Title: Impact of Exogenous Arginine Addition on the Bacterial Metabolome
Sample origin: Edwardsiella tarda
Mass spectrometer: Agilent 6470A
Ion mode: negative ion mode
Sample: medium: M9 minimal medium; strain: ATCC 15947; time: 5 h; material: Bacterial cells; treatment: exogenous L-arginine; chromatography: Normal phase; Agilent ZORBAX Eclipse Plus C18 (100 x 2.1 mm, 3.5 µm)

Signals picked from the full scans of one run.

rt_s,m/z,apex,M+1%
74,174.925,5.7e5,-
74,387.875,5.3e5,-
74,343.905,5.1e5,-
74,158.892,4.9e5,-
74,410.811,4.8e5,-
74,316.874,4.5e5,-
74,187.888,4.4e5,-
74,238.931,4.3e5,-
74,247.923,4.3e5,-
74,129.974,4.2e5,-
74,184.889,4.2e5,-
74,379.838,3.9e5,-
75,209.926,1.9e6,-
75,179.935,1.9e6,-
75,162.892,1.2e6,-
75,241.091,9.9e5,-
75,131.081,7.6e5,-
75,181.931,4.1e5,-
76,370.868,6.9e5,-
77,140.011,1.9e6,-
77,189.870,1.6e6,-
77,232.924,1.3e6,-
77,219.862,1.2e6,-
77,292.891,7.8e5,-
77,154.946,7.4e5,-
77,282.036,7.3e5,-
77,310.901,6.7e5,-
77,104.034,6.1e5,-
77,248.887,6.1e5,-
77,317.880,6.0e5,-
77,165.893,5.5e5,-
77,116.905,5.3e5,-
77,191.866,5.2e5,-
77,309.879,5.0e5,-
77,172.957,3.1e6,-
77,164.956,1.7e6,-
77,218.963,1.4e6,-
77,312.965,9.5e5,-
77,169.833,4.3e5,-
78,241.891,2.8e6,-
78,172.867,2.1e6,-
78,265.851,2.0e6,-
78,219.845,1.7e6,-
78,196.894,1.7e6,-
78,229.874,1.6e6,-
78,259.816,1.4e6,-
78,267.848,1.3e6,-
78,208.934,1.2e6,-
78,221.842,1.1e6,-
78,313.973,9.9e5,-
78,272.007,5.7e5,-
78,132.029,5.5e5,-
78,302.936,4.5e5,-
78,152.903,3.9e5,-
78,325.861,3.9e5,-
78,170.870,3.2e6,-
78,275.879,2.4e6,-
78,102.956,1.8e6,-
78,126.880,1.7e6,-
78,154.927,1.4e6,-
78,231.863,1.3e6,-
78,181.837,1.0e6,-
78,221.902,1.0e6,-
78,128.877,1.0e6,-
78,171.005,9.8e5,-
78,186.865,9.8e5,-
78,174.886,9.6e5,-
78,223.901,8.3e5,-
78,104.953,8.2e5,-
78,221.834,7.3e5,-
78,287.798,7.2e5,-
78,128.880,6.4e5,-
78,132.945,6.2e5,-
78,142.974,5.9e5,-
78,184.895,5.5e5,-
78,211.917,5.4e5,-
78,188.866,4.6e5,-
78,223.831,4.2e5,-
78,334.793,4.1e5,-
78,338.830,4.0e5,-
78,156.924,3.9e5,-
78,312.738,3.9e5,-
78,229.011,3.9e5,-
78,253.819,3.9e5,-
79,193.815,3.5e6,-
79,179.841,2.1e6,-
79,198.807,1.8e6,-
79,124.893,1.6e6,-
79,196.811,1.3e6,-
79,136.893,8.9e5,-
79,200.804,8.8e5,-
79,156.894,7.9e5,-
79,182.899,7.7e5,-
79,277.876,7.6e5,-
79,158.846,6.9e5,-
79,154.897,6.7e5,-
79,241.793,5.3e5,-
79,289.795,5.1e5,-
79,208.824,4.3e5,-
79,126.889,4.1e5,-
